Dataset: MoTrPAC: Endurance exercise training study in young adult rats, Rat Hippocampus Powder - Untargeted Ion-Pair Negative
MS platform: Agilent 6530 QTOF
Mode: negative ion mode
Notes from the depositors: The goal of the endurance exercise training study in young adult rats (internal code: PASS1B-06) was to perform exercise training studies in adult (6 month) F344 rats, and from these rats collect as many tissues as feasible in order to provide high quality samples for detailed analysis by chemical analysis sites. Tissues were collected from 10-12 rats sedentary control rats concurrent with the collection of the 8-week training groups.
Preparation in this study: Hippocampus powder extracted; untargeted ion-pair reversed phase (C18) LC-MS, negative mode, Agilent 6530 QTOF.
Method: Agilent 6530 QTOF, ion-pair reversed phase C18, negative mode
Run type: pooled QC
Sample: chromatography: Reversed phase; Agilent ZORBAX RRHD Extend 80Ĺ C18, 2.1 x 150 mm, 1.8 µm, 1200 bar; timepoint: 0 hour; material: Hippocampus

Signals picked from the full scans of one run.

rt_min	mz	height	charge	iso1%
13.92	779.038	1.5e3	-	-
13.92	812.047	1.4e3	-	-
13.92	551.028	1.4e3	-	-
13.92	866.059	1.3e3	-	-
13.92	843.051	1.3e3	-	-
13.92	1033.064	1.2e3	-	-
13.92	913.036	1.0e3	-	-
13.92	1147.059	1.0e3	-	-
13.93	810.052	1.4e3	-	-
13.93	768.037	1.3e3	-	-
13.93	697.015	1.3e3	-	-
13.93	675.026	1.2e3	-	-
13.93	710.041	1.2e3	-	-
13.93	835.058	1.2e3	-	-
13.93	1017.040	1.2e3	-	-
13.93	903.039	1.1e3	-	-
13.93	1169.047	1.1e3	-	-
13.93	858.061	1.1e3	-	-
13.93	955.036	1.1e3	-	-
13.93	910.998	1.1e3	-	-
13.95	750.042	1.2e3	-	-
13.95	896.079	1.1e3	-	-
13.95	745.168	1.1e3	-	-
13.97	411.250	3.5e3	-	-
13.97	823.036	1.2e3	-	-
13.97	660.193	1.1e3	-	-
13.97	898.059	1.0e3	-	-
13.98	391.289	3.0e3	-	-
13.98	826.039	1.4e3	-	-
13.98	637.011	1.2e3	-	-
13.98	1075.047	1.2e3	-	-
13.98	830.148	1.1e3	-	-
13.98	844.048	1.1e3	-	-
14.00	473.219	4.6e3	1	37
14.00	1085.060	1.3e3	-	-
14.00	1197.070	1.2e3	-	-
14.00	685.014	1.2e3	-	-
14.00	683.019	1.1e3	-	-
14.00	790.035	1.1e3	-	-
14.00	1107.058	1.1e3	-	-
14.02	822.055	1.5e3	-	-
14.02	828.044	1.1e3	1	84
14.03	1155.067	1.5e3	-	-
14.03	402.296	1.4e3	-	-
14.03	707.022	1.3e3	-	-
14.03	982.032	1.3e3	-	-
14.03	486.260	1.3e3	-	-
14.03	870.054	1.2e3	-	-
14.05	953.041	2.4e3	-	-
14.05	1069.053	1.7e3	-	-
14.05	1027.044	1.4e3	-	-
14.05	401.339	1.3e3	-	-
14.05	1121.057	1.3e3	-	-
14.05	776.022	1.3e3	-	-
14.05	926.045	1.2e3	-	-
14.05	1154.069	1.2e3	-	-
14.05	717.025	1.2e3	-	-
14.05	513.992	1.1e3	-	-
14.05	399.325	1.1e3	-	-
14.05	807.039	1.0e3	-	-
14.05	1042.059	1.0e3	-	-
14.05	910.090	1.0e3	-	-
14.07	741.809	4.3e3	-	-
14.07	571.854	3.3e3	-	-
14.07	486.876	2.7e3	-	-
14.07	389.309	2.6e3	-	-
14.07	327.197	2.3e3	-	-
14.07	1103.052	1.8e3	-	-
14.07	1151.046	1.8e3	-	-
14.07	1125.053	1.7e3	-	-
14.07	1037.051	1.4e3	-	-
14.07	919.027	1.2e3	-	-
14.07	485.280	1.1e3	-	-
14.07	936.063	1.1e3	-	-
14.07	1102.061	1.1e3	-	-
14.07	972.060	1.1e3	-	-
14.07	757.024	1.0e3	-	-
14.07	963.037	1.0e3	-	-
14.08	496.313	1.7e3	-	-
14.08	1151.059	1.6e3	-	-
14.08	1146.081	1.5e3	-	-
14.08	1100.062	1.5e3	-	-
14.08	1035.034	1.4e3	-	-
14.08	1088.059	1.3e3	-	-
14.08	989.045	1.3e3	-	-
14.08	970.062	1.3e3	-	-
14.08	494.331	1.2e3	-	-
14.08	469.283	1.0e3	-	-
14.10	1191.057	1.9e3	-	-
14.10	1157.049	1.8e3	1	65
14.10	1131.051	1.8e3	-	-
14.10	1121.046	1.7e3	-	-
14.10	1135.050	1.6e3	-	-
14.10	1047.044	1.4e3	-	-
14.10	991.029	1.4e3	-	-
14.10	985.034	1.3e3	1	73
14.10	1043.052	1.3e3	-	-
14.10	512.306	1.2e3	-	-
14.10	854.045	1.1e3	-	-
14.10	943.041	1.0e3	-	-
